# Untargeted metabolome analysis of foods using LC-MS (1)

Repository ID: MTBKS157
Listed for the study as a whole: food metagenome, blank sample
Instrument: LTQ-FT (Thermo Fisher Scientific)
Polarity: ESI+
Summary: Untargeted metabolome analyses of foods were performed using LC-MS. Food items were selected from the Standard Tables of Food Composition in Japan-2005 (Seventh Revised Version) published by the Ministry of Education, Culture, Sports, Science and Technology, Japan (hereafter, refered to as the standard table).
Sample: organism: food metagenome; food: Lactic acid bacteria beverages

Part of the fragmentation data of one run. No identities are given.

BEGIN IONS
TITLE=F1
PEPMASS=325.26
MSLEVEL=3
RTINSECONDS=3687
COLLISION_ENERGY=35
307.179 100
247.376 41
155.043 21
183.215 15
293.405 13
279.111 13
125.157 13
170.995 13
289.404 11
297.273 11
END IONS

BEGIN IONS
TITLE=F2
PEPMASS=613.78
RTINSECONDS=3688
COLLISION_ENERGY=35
525.506 100
423.514 75
498.211 42
441.190 42
514.208 33
556.299 32
552.526 31
192.142 30
553.429 28
531.353 28
END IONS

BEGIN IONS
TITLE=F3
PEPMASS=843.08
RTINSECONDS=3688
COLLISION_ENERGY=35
695.821 100
END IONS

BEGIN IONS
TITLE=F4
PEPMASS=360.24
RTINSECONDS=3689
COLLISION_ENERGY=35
342.376 100
324.893 99
341.686 94
311.200 63
343.107 51
329.062 48
314.329 27
237.018 23
251.302 21
247.192 20
END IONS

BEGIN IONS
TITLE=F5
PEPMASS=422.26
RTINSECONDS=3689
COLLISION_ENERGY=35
404.254 100
392.288 55
372.761 44
193.121 40
391.260 38
303.327 29
241.099 27
393.046 24
296.251 22
301.300 22
END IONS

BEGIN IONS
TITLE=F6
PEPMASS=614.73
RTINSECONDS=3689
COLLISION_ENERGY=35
561.645 100
555.081 89
596.376 72
597.355 70
443.201 66
588.258 64
578.195 58
579.034 31
612.964 25
548.213 23
END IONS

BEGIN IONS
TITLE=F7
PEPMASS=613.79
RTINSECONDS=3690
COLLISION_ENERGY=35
595.353 100
340.043 59
567.258 58
582.019 44
545.261 36
355.272 36
278.960 33
577.055 33
596.274 28
570.074 20
END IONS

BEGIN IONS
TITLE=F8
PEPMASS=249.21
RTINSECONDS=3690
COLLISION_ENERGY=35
172.876 100
231.162 32
174.839 12
117.089 6
213.183 4
191.065 4
195.160 4
212.016 4
240.094 4
184.862 3
END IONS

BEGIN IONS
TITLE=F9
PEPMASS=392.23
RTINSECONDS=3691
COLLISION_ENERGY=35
279.978 100
343.060 99
148.906 69
227.185 64
166.844 55
149.957 55
306.282 32
375.315 31
253.099 28
155.081 28
END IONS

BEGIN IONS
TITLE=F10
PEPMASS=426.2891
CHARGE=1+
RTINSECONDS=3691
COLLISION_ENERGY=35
408.355 100
352.096 78
339.243 30
273.261 25
282.073 19
241.109 15
281.225 15
210.244 13
308.959 13
409.465 13
END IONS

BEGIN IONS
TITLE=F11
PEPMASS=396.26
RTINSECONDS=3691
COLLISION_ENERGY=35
378.284 100
254.272 26
363.873 19
379.228 19
306.068 16
334.977 14
166.940 13
253.070 10
361.088 9
169.122 9
END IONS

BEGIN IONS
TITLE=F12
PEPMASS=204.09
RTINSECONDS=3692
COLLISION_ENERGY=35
167.933 100
143.962 98
113.950 57
186.008 54
125.954 47
138.002 24
155.982 22
95.896 14
126.949 9
150.016 9
END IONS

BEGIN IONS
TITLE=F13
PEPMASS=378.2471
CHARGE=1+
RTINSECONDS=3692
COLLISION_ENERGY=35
360.235 100
342.736 68
369.900 34
158.913 28
255.214 27
113.060 25
228.252 24
321.321 23
176.983 16
140.928 15
END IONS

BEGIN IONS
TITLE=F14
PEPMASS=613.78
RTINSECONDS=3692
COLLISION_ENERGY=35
595.360 100
546.634 95
576.675 75
555.909 67
578.361 58
493.576 45
491.496 32
455.386 23
189.099 23
483.462 22
END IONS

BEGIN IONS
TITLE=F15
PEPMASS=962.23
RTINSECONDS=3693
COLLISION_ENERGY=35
569.875 100
END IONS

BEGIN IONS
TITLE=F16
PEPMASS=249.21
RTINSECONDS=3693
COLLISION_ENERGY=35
172.838 100
231.098 22
175.080 13
193.183 9
189.191 3
100.924 3
187.167 3
END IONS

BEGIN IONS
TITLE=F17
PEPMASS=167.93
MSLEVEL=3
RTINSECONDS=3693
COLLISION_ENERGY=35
110.062 100
150.271 88
126.067 71
79.949 35
98.204 25
END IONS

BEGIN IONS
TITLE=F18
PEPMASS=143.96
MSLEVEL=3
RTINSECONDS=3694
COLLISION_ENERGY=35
125.981 100
98.889 3
END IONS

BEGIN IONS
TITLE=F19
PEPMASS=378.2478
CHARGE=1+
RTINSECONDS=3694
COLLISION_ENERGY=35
360.328 100
343.046 88
177.093 47
341.823 46
195.018 44
134.850 28
369.990 25
329.115 25
138.842 21
361.104 20
END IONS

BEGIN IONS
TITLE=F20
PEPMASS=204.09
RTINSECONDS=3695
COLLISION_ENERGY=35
167.914 100
144.003 95
126.039 62
113.953 60
185.994 57
137.987 34
155.979 22
95.902 21
145.097 6
83.903 5
END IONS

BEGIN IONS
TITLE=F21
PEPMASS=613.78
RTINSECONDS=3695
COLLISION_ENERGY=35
367.085 100
341.433 29
596.046 19
END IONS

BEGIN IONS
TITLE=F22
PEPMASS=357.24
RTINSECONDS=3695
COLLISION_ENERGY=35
339.314 100
321.200 9
241.206 4
322.015 3
245.097 3
END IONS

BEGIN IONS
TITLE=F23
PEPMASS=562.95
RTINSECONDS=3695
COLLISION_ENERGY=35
472.298 100
531.342 77
496.714 73
543.389 63
509.060 58
544.334 53
337.258 46
494.887 46
545.604 45
454.057 24
END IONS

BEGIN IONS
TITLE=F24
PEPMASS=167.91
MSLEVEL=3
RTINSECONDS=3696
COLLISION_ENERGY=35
125.936 100
109.949 60
150.026 33
137.847 16
127.078 10
79.997 6
121.915 5
140.174 4
108.311 3
END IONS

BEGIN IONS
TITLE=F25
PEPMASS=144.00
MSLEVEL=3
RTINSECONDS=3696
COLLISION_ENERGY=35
125.979 100
85.011 9
57.833 9
END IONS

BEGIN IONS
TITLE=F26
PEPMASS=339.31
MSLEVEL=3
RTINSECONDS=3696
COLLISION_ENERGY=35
321.281 100
303.449 52
217.225 16
311.584 16
153.108 15
186.788 14
237.098 7
211.710 6
121.164 5
285.653 4
END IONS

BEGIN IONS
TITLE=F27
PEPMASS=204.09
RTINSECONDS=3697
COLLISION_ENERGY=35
168.062 100
143.948 93
126.041 57
186.021 51
113.892 50
155.985 23
137.911 22
95.896 15
144.996 13
127.013 7
END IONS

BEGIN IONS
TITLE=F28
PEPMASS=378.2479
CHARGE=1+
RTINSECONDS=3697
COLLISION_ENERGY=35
343.150 100
361.445 50
237.195 25
329.132 24
288.003 22
291.274 19
268.746 18
151.085 17
174.895 15
124.947 15
END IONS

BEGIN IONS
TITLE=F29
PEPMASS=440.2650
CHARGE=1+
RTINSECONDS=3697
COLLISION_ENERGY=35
422.238 100
309.154 51
210.900 45
380.349 42
412.186 37
338.292 36
149.045 35
347.692 33
170.924 32
335.973 31
END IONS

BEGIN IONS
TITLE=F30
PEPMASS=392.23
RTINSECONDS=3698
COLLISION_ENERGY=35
343.092 100
374.191 45
375.235 33
278.908 32
132.990 32
280.166 26
167.137 25
371.345 21
186.959 17
149.088 15
END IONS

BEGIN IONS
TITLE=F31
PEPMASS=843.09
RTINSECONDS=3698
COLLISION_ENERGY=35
645.324 100
729.324 30
824.677 25
559.274 19
END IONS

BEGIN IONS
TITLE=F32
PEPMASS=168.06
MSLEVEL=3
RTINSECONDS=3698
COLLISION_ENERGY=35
126.092 100
149.957 57
110.019 40
138.105 17
127.117 5
108.077 3
END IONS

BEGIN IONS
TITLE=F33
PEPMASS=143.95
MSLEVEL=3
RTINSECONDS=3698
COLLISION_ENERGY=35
125.957 100
END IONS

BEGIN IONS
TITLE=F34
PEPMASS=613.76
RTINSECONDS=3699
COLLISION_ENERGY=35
555.456 100
560.135 87
480.968 78
421.385 65
397.223 63
595.568 36
END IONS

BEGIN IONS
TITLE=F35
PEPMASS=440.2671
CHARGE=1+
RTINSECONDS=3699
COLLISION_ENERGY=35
422.258 100
291.280 53
423.427 41
404.330 37
419.178 37
136.944 27
281.226 26
309.116 25
421.330 23
399.082 19
END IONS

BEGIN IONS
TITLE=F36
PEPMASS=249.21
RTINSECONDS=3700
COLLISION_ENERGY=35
172.927 100
231.157 28
114.848 17
221.277 7
158.915 5
212.944 5
193.231 4
191.098 3
END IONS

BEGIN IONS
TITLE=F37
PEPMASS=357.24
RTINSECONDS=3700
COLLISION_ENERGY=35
339.246 100
321.335 8
312.330 4
END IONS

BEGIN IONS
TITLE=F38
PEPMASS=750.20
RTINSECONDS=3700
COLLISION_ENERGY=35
730.052 100
651.430 45
455.478 40
704.609 21
END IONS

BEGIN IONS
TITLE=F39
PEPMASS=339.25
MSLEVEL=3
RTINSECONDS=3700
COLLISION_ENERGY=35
321.373 100
255.278 7
303.307 5
245.082 5
241.375 3
135.189 3
END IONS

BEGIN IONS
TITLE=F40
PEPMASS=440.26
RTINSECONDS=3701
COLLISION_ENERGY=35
422.080 100
366.262 66
404.164 61
311.114 51
353.246 38
253.092 35
270.060 32
386.823 31
369.259 28
423.384 28
END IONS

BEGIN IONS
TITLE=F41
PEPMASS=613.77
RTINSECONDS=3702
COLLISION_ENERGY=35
567.215 100
601.223 34
END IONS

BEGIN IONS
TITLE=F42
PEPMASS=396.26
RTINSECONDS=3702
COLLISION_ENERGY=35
378.204 100
343.228 33
336.240 29
364.315 23
253.256 22
352.405 18
379.125 18
189.997 14
306.358 13
199.208 13
END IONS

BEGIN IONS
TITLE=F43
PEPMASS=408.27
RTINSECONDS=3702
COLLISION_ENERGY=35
390.157 100
391.285 59
355.090 48
378.035 24
341.358 22
204.846 18
267.273 18
373.081 16
362.371 12
373.744 10
END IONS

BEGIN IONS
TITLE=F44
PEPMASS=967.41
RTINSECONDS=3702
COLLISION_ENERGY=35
917.238 100
539.452 66
END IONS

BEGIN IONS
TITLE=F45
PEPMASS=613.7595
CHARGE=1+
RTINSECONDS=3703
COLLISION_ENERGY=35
421.756 100
384.261 69
606.073 52
546.452 38
555.798 31
595.529 24
309.152 22
596.716 15
486.347 12
209.064 7
END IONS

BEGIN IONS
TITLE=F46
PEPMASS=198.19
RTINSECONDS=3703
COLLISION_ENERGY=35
96.979 100
121.014 68
106.905 59
180.014 56
156.076 51
83.045 32
110.999 31
181.158 23
151.933 23
149.942 19
END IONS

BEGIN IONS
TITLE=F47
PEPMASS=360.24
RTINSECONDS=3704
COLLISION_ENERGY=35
324.895 100
342.405 98
343.153 71
311.023 21
329.119 19
279.032 15
229.213 12
197.149 12
213.139 11
180.134 11
END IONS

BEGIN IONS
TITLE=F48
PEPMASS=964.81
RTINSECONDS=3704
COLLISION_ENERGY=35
798.503 100
END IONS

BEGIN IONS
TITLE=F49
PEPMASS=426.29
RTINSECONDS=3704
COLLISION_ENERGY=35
408.197 100
241.879 32
362.186 20
306.183 19
395.175 17
313.292 16
158.891 13
199.029 13
391.144 13
202.985 13
END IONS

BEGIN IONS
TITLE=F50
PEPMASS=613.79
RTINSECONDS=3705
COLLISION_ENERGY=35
607.960 100
595.195 83
596.330 60
515.275 54
567.547 54
443.193 39
577.509 37
281.216 29
391.320 28
339.211 26
END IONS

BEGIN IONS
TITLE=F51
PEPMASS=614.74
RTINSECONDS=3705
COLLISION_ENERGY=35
576.182 100
265.158 34
602.304 31
543.014 29
452.136 26
555.736 25
568.648 22
443.067 21
596.406 19
443.845 13
END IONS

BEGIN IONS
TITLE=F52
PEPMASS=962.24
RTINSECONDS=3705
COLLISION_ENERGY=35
922.785 100
925.901 55
845.724 48
813.355 41
891.560 37
833.074 36
372.062 33
532.027 25
822.653 13
880.680 12
END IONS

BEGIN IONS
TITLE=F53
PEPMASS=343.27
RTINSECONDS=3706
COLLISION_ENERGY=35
325.342 100
308.375 6
283.707 3
END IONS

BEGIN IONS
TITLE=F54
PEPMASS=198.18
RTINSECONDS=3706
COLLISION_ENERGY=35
179.931 100
96.893 96
83.009 67
121.068 50
128.153 42
94.983 33
92.956 32
80.893 29
69.062 28
110.990 26
END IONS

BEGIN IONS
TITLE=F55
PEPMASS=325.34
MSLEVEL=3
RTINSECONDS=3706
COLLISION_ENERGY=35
307.201 100
247.249 46
96.835 19
211.163 19
174.963 9
228.751 9
END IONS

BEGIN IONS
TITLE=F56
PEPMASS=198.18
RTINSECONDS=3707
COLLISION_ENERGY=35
180.000 100
100.036 47
96.857 34
181.023 32
107.112 27
110.964 19
121.028 14
112.998 9
END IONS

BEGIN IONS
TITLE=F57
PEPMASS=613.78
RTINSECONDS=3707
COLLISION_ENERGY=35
552.021 100
522.580 98
453.417 50
397.058 40
433.127 40
554.163 14
END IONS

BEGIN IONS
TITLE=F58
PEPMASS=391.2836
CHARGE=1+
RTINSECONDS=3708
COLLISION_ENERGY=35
374.918 100
374.197 76
280.028 55
169.120 51
360.691 44
148.932 42
207.130 37
167.952 35
150.032 34
344.336 23
END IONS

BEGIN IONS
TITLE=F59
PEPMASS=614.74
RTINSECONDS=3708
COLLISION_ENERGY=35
237.255 100
597.458 58
588.049 55
576.956 44
453.125 38
604.973 25
578.013 20
END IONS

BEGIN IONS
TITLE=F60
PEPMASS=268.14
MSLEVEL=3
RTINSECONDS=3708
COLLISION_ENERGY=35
212.050 100
252.184 10
END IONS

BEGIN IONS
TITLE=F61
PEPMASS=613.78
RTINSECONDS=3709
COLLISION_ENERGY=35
567.631 100
515.185 57
531.192 51
596.109 47
435.365 37
469.193 36
595.482 34
565.246 24
406.998 19
438.192 16
END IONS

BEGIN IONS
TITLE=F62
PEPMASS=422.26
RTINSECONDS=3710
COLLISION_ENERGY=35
404.364 100
405.211 87
297.150 65
391.080 43
293.072 41
373.148 41
387.091 39
369.081 28
147.170 24
385.133 23
END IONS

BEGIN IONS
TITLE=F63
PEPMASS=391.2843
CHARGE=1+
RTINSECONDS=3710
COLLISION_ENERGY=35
374.279 100
356.962 51
149.011 49
343.250 44
260.177 43
279.924 29
211.230 25
375.093 24
149.898 23
360.955 17
END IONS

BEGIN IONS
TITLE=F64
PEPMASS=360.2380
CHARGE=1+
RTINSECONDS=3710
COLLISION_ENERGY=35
342.336 100
325.041 42
149.036 28
271.332 25
307.352 21
343.255 21
181.124 20
275.272 19
257.011 16
314.161 15
END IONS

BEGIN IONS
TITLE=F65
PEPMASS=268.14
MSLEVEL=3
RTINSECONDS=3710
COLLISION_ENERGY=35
212.197 100
252.302 14
184.042 4
END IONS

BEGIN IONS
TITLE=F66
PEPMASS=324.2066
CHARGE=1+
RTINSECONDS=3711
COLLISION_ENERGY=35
268.135 100
END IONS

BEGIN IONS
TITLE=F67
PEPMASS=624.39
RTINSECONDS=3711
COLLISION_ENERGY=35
606.322 100
587.383 45
462.565 43
564.541 28
426.956 19
373.400 16
300.150 11
282.220 8
END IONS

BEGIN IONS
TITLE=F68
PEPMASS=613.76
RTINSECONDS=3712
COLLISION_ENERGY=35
595.390 100
479.163 80
483.661 79
569.617 65
401.199 61
603.286 59
436.060 52
580.119 42
451.059 32
293.333 26
END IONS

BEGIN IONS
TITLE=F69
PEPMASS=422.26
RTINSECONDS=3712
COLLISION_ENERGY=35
391.209 100
386.885 99
401.376 74
311.232 63
403.712 58
351.342 57
399.485 37
228.995 35
355.111 33
239.282 28
END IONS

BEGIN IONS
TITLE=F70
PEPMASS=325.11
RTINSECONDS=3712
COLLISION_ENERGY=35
268.137 100
269.196 68
307.154 29
288.889 9
212.075 4
251.311 4
290.003 3
180.052 3
END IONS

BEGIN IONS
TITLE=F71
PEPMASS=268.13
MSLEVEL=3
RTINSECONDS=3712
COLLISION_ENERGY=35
212.137 100
252.261 3
END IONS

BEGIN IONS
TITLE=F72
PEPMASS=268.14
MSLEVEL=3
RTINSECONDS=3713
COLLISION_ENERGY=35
212.124 100
213.002 11
END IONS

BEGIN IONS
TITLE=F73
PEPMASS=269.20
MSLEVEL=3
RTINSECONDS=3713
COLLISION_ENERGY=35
213.155 100
212.210 31
END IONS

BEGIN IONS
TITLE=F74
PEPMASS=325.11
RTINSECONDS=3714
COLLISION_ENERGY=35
268.136 100
269.272 26
307.126 6
212.152 3
END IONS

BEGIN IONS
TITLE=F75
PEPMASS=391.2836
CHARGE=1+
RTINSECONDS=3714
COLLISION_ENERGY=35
375.187 100
287.255 48
279.069 45
224.800 40
361.413 39
280.028 34
291.269 28
255.093 23
329.324 15
342.796 12
END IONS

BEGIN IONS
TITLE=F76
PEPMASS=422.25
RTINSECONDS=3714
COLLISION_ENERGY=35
337.276 100
150.939 97
385.959 94
265.154 73
404.487 70
214.940 58
341.119 54
311.322 42
185.215 38
247.062 35
END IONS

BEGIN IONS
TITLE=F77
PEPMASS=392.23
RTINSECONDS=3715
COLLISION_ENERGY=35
279.923 100
148.960 78
374.218 77
149.976 50
375.248 38
279.067 29
343.117 25
356.424 22
112.904 20
302.074 18
END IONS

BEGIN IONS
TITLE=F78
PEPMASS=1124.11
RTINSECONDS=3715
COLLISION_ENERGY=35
1105.662 100
END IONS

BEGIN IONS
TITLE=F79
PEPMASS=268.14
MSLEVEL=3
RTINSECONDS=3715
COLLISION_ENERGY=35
212.079 100
252.261 4
END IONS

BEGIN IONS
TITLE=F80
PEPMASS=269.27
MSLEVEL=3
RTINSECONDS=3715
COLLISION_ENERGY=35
213.113 100
212.182 23
253.451 7
END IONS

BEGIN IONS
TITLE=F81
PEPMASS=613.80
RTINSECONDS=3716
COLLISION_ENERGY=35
595.133 100
596.216 63
526.482 47
494.148 45
604.273 44
553.493 35
574.966 35
577.341 31
597.620 26
562.920 26
END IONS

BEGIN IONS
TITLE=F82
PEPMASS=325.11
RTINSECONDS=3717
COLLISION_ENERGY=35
268.168 100
269.239 49
307.193 10
288.917 6
END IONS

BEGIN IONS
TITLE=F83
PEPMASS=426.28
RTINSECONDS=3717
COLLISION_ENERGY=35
408.461 100
336.080 35
396.733 32
350.858 31
356.089 29
391.054 25
407.681 18
392.663 18
390.403 15
365.216 14
END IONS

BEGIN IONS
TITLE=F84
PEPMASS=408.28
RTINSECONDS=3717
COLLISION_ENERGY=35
391.319 100
390.321 66
341.204 18
355.177 17
377.248 17
359.228 15
233.180 15
345.087 14
372.964 11
358.120 9
END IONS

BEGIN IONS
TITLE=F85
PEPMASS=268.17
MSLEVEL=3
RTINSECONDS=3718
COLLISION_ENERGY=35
212.060 100
252.121 8
213.110 4
END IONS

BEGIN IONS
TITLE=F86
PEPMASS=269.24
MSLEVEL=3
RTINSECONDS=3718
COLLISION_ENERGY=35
213.171 100
212.013 22
253.068 9
END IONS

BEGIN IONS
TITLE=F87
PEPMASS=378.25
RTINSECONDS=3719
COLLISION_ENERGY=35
361.100 100
343.212 52
360.116 48
162.971 47
151.051 40
123.064 37
152.928 33
255.213 33
357.145 31
257.254 30
END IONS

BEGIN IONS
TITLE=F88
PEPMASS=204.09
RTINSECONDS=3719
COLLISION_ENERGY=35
143.942 100
167.949 100
185.999 62
113.977 55
125.986 43
138.054 31
156.005 28
95.978 9
162.084 7
149.985 7
END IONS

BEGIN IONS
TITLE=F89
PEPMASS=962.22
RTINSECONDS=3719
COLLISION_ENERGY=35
905.212 100
928.356 65
END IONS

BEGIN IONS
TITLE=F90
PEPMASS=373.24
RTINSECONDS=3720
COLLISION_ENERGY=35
354.905 100
343.081 20
281.318 16
336.995 12
125.013 10
309.280 9
287.266 8
310.316 8
193.900 7
355.945 6
END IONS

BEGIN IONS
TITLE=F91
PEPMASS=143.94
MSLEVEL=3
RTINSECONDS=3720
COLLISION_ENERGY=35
126.043 100
70.831 6
END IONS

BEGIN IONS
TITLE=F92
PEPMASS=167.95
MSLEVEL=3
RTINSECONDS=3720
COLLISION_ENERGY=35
150.025 100
137.898 53
125.733 38
127.204 18
122.027 14
110.014 10
108.089 6
140.119 5
END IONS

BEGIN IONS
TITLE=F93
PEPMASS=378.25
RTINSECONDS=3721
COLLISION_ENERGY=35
360.100 100
361.017 86
342.806 84
289.310 48
152.890 27
355.275 22
185.181 22
132.926 19
124.981 17
121.050 16
END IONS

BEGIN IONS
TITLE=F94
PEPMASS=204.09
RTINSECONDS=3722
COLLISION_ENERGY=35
167.946 100
143.960 89
186.009 54
125.915 54
113.977 48
138.024 25
155.962 20
95.945 8
126.935 8
144.983 8
END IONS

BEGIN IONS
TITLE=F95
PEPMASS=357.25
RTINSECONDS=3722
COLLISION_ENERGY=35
339.288 100
321.209 9
245.168 6
345.083 4
315.830 4
263.005 3
END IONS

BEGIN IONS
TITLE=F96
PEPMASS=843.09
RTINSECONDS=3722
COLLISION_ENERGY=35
444.790 100
278.120 79
356.279 72
END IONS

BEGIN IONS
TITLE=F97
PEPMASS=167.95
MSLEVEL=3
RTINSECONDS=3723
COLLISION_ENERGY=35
126.000 100
150.006 45
110.061 26
122.050 14
99.034 14
126.876 10
138.413 6
107.913 4
END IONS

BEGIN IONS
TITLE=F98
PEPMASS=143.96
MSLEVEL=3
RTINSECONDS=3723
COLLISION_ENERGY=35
125.978 100
END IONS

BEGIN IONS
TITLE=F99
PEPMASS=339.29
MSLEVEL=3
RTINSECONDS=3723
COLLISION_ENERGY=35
321.358 100
185.268 17
149.092 17
257.396 14
142.948 13
224.926 10
260.917 10
159.072 8
220.801 7
105.235 6
END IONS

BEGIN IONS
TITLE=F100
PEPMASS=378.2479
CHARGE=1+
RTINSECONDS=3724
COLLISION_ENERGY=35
361.088 100
360.156 88
342.893 43
144.847 24
288.069 24
151.044 22
347.175 13
289.215 11
369.411 10
257.102 10
END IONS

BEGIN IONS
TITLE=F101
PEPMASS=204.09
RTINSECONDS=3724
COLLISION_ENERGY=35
168.039 100
143.880 81
186.103 49
113.973 45
125.938 41
137.989 27
155.982 12
95.916 12
162.049 6
126.896 5
END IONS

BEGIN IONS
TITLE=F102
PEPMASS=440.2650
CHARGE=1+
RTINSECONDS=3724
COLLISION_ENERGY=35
422.111 100
394.698 57
404.277 27
309.166 22
404.947 17
422.989 17
308.028 17
387.086 15
281.227 12
292.122 12
END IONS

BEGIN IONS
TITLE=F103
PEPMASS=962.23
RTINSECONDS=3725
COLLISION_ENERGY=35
853.357 100
856.071 69
948.053 32
END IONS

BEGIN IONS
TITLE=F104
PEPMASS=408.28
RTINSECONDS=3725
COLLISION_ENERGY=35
390.435 100
391.307 98
337.141 25
264.994 25
323.336 18
292.965 16
356.351 14
359.158 12
362.870 11
314.882 10
END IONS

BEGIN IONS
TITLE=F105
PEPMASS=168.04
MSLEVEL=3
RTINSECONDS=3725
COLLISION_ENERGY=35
109.966 100
126.034 49
150.143 37
108.061 22
126.973 11
96.042 9
108.924 8
137.849 6
END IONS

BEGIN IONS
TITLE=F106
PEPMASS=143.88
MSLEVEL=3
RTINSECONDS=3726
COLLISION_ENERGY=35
125.969 100
END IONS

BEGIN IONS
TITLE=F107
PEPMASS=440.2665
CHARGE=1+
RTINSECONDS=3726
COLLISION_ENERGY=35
422.272 100
423.167 55
421.333 55
281.213 42
383.912 39
179.051 37
321.390 34
368.046 31
260.986 30
405.743 26
END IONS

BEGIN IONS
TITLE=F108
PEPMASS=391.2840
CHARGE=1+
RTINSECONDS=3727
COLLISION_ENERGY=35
149.103 100
374.270 70
150.164 44
278.756 41
192.989 30
357.316 30
279.771 29
302.034 23
167.825 22
327.267 21
END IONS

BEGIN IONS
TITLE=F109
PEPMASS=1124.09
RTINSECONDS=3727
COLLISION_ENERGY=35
792.312 100
1078.824 69
897.394 40
1053.714 35
534.565 18
END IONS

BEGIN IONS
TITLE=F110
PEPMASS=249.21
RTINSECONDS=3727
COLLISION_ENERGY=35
172.938 100
231.084 56
115.005 54
116.957 28
175.014 16
208.200 8
158.924 7
116.127 7
221.119 6
137.092 5
END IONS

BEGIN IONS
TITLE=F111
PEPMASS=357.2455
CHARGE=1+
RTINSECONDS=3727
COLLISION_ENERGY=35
339.252 100
321.102 5
315.145 4
END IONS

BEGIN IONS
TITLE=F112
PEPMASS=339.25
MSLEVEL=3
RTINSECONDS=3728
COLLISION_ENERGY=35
321.345 100
183.206 7
175.174 6
245.284 5
189.226 5
279.103 5
168.338 4
119.074 3
END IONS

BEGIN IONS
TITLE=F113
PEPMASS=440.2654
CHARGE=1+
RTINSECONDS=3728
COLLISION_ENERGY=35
326.273 100
422.178 92
382.430 73
132.865 67
404.859 55
294.321 51
391.048 49
346.895 43
171.069 32
403.823 31
END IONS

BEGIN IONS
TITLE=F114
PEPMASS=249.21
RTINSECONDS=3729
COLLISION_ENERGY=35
172.932 100
230.980 37
116.938 15
175.006 7
END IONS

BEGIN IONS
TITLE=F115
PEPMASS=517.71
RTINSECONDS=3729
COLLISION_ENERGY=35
499.470 100
481.565 75
336.925 51
500.395 48
459.228 42
417.456 36
425.174 36
454.427 36
471.842 34
489.769 33
END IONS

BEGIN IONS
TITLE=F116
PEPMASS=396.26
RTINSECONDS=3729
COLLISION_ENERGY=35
378.449 100
377.814 74
379.236 51
350.232 51
294.031 23
306.095 23
279.818 22
312.221 18
353.216 14
310.349 12
END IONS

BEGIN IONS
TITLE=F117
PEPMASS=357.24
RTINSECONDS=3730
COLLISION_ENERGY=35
339.228 100
315.810 16
321.272 6
295.689 5
217.216 4
325.250 4
163.184 4
339.887 3
175.176 3
END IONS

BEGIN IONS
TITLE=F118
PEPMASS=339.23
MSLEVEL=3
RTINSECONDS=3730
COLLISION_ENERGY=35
321.396 100
229.174 13
303.394 8
240.953 6
251.104 6
249.346 4
168.980 4
213.145 4
235.239 3
175.149 3
END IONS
